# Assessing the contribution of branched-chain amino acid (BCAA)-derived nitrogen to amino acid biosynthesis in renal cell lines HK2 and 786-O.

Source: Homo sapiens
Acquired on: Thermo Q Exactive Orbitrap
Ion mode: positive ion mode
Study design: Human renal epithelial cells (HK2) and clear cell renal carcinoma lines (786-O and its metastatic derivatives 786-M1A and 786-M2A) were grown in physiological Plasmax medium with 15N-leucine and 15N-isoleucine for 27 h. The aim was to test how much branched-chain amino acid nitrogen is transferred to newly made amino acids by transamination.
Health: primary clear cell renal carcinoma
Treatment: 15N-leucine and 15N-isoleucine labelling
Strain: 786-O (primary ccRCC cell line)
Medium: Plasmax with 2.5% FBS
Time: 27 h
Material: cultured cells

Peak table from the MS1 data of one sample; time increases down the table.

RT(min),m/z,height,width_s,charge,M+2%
0.57,212.086,8.0e4,30,-,-
0.70,98.984,6.3e5,8,-,-
0.78,212.105,8.3e4,41,-,-
0.84,98.984,6.1e5,9,-,-
1.06,235.912,1.1e6,100,-,-
1.08,98.984,6.4e5,22,-,-
1.28,103.955,2.7e5,81,-,-
1.32,216.066,7.1e5,6,-,-
1.32,193.094,2.8e5,5,-,-
1.32,342.201,1.6e5,6,-,-
1.32,212.104,1.1e5,34,-,-
1.32,315.157,1.0e5,5,-,-
1.32,232.040,8.0e4,7,-,-
1.34,250.050,6.2e5,6,-,-
1.34,385.272,2.2e5,6,-,-
1.34,275.103,1.7e5,5,-,-
1.34,212.105,1.5e5,19,-,-
1.34,311.257,9.4e4,6,-,-
1.36,339.288,9.2e5,6,1,-
1.36,627.532,6.7e5,8,1,-
1.36,475.295,6.6e5,5,1,-
1.36,577.517,3.5e5,6,-,-
1.36,629.548,3.3e5,6,-,-
1.36,601.517,1.0e5,5,-,-
1.38,603.532,3.7e5,8,1,-
1.38,605.548,2.6e5,5,-,-
1.38,625.517,2.4e5,6,-,-
1.40,722.509,6.5e5,10,1,-
1.40,429.371,3.8e5,17,-,-
1.40,685.201,2.6e5,9,-,-
1.40,703.211,2.6e5,5,3,-
1.40,330.245,2.3e5,5,-,-
1.43,610.182,1.0e6,9,1,38
1.43,554.174,9.9e5,8,1,37
1.43,702.539,7.8e5,9,1,-
1.43,628.192,7.0e5,9,1,37
1.43,391.262,6.7e5,12,1,-
1.43,167.033,6.6e5,14,-,-
1.43,690.457,6.6e5,10,1,-
1.43,740.519,6.5e5,10,1,-
